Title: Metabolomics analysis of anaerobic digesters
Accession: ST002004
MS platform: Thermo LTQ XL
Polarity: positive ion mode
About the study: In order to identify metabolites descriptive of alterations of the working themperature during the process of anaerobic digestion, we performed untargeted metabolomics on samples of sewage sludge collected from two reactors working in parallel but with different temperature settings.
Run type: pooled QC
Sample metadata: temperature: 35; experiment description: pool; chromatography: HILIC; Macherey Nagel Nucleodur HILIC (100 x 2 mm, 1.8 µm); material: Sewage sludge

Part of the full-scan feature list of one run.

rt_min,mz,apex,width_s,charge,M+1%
14.88,183.548,1.1e4,11,-,-
14.88,261.130,1.1e4,9,-,-
14.88,222.026,1.1e4,6,-,-
14.88,139.991,1.0e4,6,-,-
14.89,268.103,2.7e4,16,-,-
14.89,162.989,1.0e4,9,-,-
14.89,185.046,9.8e3,13,-,-
14.89,200.010,8.6e3,13,-,-
14.91,88.075,2.9e5,7,-,-
14.91,178.125,6.0e4,87,-,-
14.91,146.093,3.7e4,9,-,-
14.91,391.284,1.3e4,17,-,-
14.91,139.992,1.3e4,22,-,-
14.91,82.026,1.2e4,12,-,-
14.91,295.964,1.0e4,6,-,-
14.91,218.974,9.8e3,19,-,-
14.92,191.022,2.1e4,17,-,-
14.92,154.977,1.2e4,8,-,-
14.94,164.121,2.9e4,5,-,-
14.94,139.989,1.3e4,34,-,-
14.94,234.945,1.2e4,17,-,-
14.94,193.143,1.2e4,15,-,-
14.95,164.079,2.4e4,9,-,-
14.95,195.918,1.6e4,27,-,-
14.95,223.010,1.5e4,39,-,-
14.95,240.015,1.2e4,31,-,-
14.97,164.103,3.7e4,24,-,-
14.97,104.107,1.3e4,17,-,-
14.98,158.985,2.4e4,31,-,-
14.98,294.929,1.2e4,30,-,-
15.00,158.986,2.0e4,6,-,-
15.00,200.013,1.3e4,11,-,-
15.01,98.975,3.1e4,7,-,-
15.01,114.091,2.9e4,12,-,-
15.01,104.992,2.1e4,8,-,-
15.03,268.097,4.6e4,11,-,-
15.03,218.997,1.9e4,20,-,-
15.03,309.098,1.7e4,35,-,-
15.03,200.042,1.6e4,47,-,-
15.03,320.978,1.3e4,4,-,-
15.03,158.154,1.1e4,12,-,-
15.03,419.277,1.1e4,24,-,-
15.03,162.989,1.1e4,9,-,-
15.04,256.949,2.1e4,13,-,-
15.04,257.968,1.4e4,38,-,-
15.06,192.141,1.1e5,27,-,-
15.06,288.117,2.0e4,21,-,-
15.06,290.500,1.9e4,5,-,-
15.06,463.303,1.6e4,9,-,-
15.06,198.950,1.5e4,40,-,-
15.06,326.449,1.3e4,25,-,-
15.06,256.951,1.2e4,9,-,-
15.06,166.116,1.2e4,18,-,-
15.06,200.005,1.2e4,12,-,-
15.06,89.071,9.7e3,8,-,-
15.07,354.907,1.1e5,119,-,-
15.07,320.523,8.3e3,6,-,-
15.09,130.156,1.3e4,16,-,-
15.09,164.092,8.5e3,8,-,-
15.12,234.945,1.2e4,11,-,-
15.12,149.023,9.8e3,19,-,-
15.13,81.988,3.3e4,35,-,-
15.13,356.472,1.6e4,8,-,-
15.13,135.101,1.4e4,17,-,-
15.15,123.091,2.5e5,22,-,-
15.15,243.287,1.1e4,8,-,-
15.15,239.106,8.3e3,8,-,-
15.16,326.067,2.3e4,26,-,-
15.16,200.031,1.1e4,10,-,-
15.17,286.107,2.6e4,16,-,-
15.17,101.071,1.9e4,16,-,-
15.17,130.157,1.9e4,12,-,-
15.17,59.059,1.8e4,13,-,-
15.17,222.026,1.0e4,12,-,-
15.17,96.921,9.2e3,5,-,-
15.17,149.117,8.9e3,12,-,-
15.19,325.073,3.0e4,55,-,-
15.19,262.042,1.1e4,26,-,-
15.19,89.071,9.4e3,5,-,-
15.19,186.043,8.8e3,8,-,-
15.20,256.945,1.1e4,7,-,-
15.22,196.905,1.2e4,5,-,-
15.23,164.049,2.5e4,289,-,-
15.23,118.086,1.9e4,13,-,-
15.23,158.001,1.1e4,7,-,-
15.23,77.004,9.7e3,17,-,-
15.23,83.060,8.5e3,9,-,-
15.25,164.095,1.4e4,18,-,-
15.25,164.128,1.2e4,35,-,-
15.25,352.906,1.2e4,81,-,-
15.25,139.990,1.1e4,32,-,-
15.26,256.952,1.7e4,12,-,-
15.26,309.096,1.1e4,8,-,-
15.28,168.122,1.2e4,35,-,-
15.28,315.976,1.1e4,46,-,-
15.28,102.034,9.5e3,12,-,-
15.29,123.091,2.6e5,7,-,-
15.29,196.003,9.7e3,7,-,-
15.31,316.960,4.6e4,88,-,-
15.31,353.907,2.0e4,35,-,-
15.31,414.928,1.8e4,58,-,-
15.31,100.112,8.6e3,20,-,-
15.32,158.985,2.7e4,13,-,-
15.32,288.117,1.8e4,27,-,-
15.34,109.978,1.7e4,7,-,-
15.35,301.008,9.6e3,7,-,-
15.37,164.107,9.3e4,7,-,-
15.37,268.097,2.4e4,12,-,-
15.37,105.042,1.4e4,24,-,-
15.38,88.075,3.2e5,31,-,-
15.38,146.093,2.1e4,17,-,-
15.38,218.974,1.2e4,10,-,-
15.38,234.945,1.1e4,11,-,-
15.40,200.019,3.1e4,15,-,-
15.40,98.975,3.1e4,10,-,-
15.40,463.302,9.2e3,11,-,-
15.40,201.020,8.7e3,16,-,-
15.41,123.091,2.9e5,13,-,-
15.41,164.116,4.6e4,20,-,-
15.41,164.080,2.1e4,20,-,-
15.41,59.061,2.0e4,7,-,-
15.41,166.116,1.4e4,8,-,-
15.41,185.046,1.1e4,11,-,-
15.41,157.998,9.0e3,19,-,-
15.43,163.132,1.4e4,111,-,-
15.43,101.071,1.4e4,27,-,-
15.43,89.071,1.3e4,12,-,-
15.43,197.955,9.1e3,7,-,-
15.43,104.107,8.6e3,7,-,-
15.44,61.047,1.5e4,18,-,-
15.44,164.128,1.2e4,15,-,-
15.44,196.906,9.6e3,9,-,-
15.47,166.106,3.1e5,9,-,-
15.47,317.989,1.6e4,18,-,-
15.47,90.525,1.4e4,14,-,-
15.47,255.989,1.2e4,64,-,-
15.47,159.970,1.2e4,13,-,-
15.47,269.100,9.8e3,5,-,-
15.47,191.022,9.1e3,7,-,-
15.49,98.975,4.0e4,11,-,-
15.49,193.143,1.6e4,17,-,-
15.50,104.992,2.3e4,42,-,-
15.51,146.094,3.8e4,6,-,-
15.51,296.966,1.7e4,99,-,-
15.51,158.986,1.6e4,7,-,-
15.51,112.895,1.5e4,6,-,-
15.51,351.907,1.3e4,26,-,-
15.51,158.981,1.1e4,29,-,-
15.51,149.117,1.0e4,26,-,-
15.51,89.079,9.0e3,13,-,-
15.51,277.477,8.9e3,9,-,-
15.53,200.030,1.3e4,16,-,-
15.53,262.981,1.0e4,26,-,-
15.53,194.734,8.2e3,6,-,-
15.54,326.449,1.2e4,11,-,-
15.54,200.014,1.1e4,12,-,-
15.54,198.950,1.1e4,21,-,-
15.54,294.966,1.1e4,20,-,-
15.54,139.986,9.3e3,8,-,-
15.56,88.075,3.3e5,20,-,-
15.56,164.140,2.2e4,24,-,-
15.56,206.992,1.1e4,10,-,-
15.56,303.067,1.1e4,44,-,-
15.56,223.010,1.0e4,18,-,-
15.56,188.973,9.4e3,9,-,-
15.57,123.091,3.2e5,11,-,-
15.57,164.104,4.1e4,12,-,-
15.57,120.966,2.7e4,12,-,-
15.57,326.067,2.4e4,12,-,-
15.57,100.112,1.2e4,35,-,-
15.57,324.061,1.1e4,16,-,-
15.59,164.107,1.2e5,10,-,-
15.59,136.940,5.6e4,106,-,-
15.59,200.019,3.4e4,11,-,-
15.59,74.097,1.2e4,8,-,-
15.59,204.995,1.0e4,16,-,-
15.60,512.896,1.1e4,8,-,-
15.62,191.022,1.3e4,12,-,-
15.62,139.992,1.1e4,7,-,-
15.63,196.918,8.8e4,84,-,-
15.63,178.125,4.9e4,77,-,-
15.63,104.107,1.3e4,16,-,-
15.66,157.974,1.9e4,74,-,-
15.66,193.143,1.5e4,31,-,-
15.66,222.152,1.0e4,7,-,-
15.68,87.091,2.7e4,6,-,-
15.68,196.903,1.3e4,15,-,-
15.68,194.917,1.3e4,25,-,-
15.68,351.908,1.0e4,24,-,-
15.69,240.015,1.3e4,12,-,-
15.71,256.944,1.2e4,13,-,-
15.71,256.947,1.1e4,11,-,-
15.71,243.287,1.1e4,35,-,-
15.71,261.131,8.4e3,12,-,-
15.72,158.012,1.9e5,37,-,-
15.72,200.027,3.4e4,25,-,-
15.72,130.157,2.9e4,5,-,-
15.72,286.106,2.7e4,12,-,-
15.72,130.157,2.2e4,28,-,-
15.72,164.124,1.1e4,7,-,-
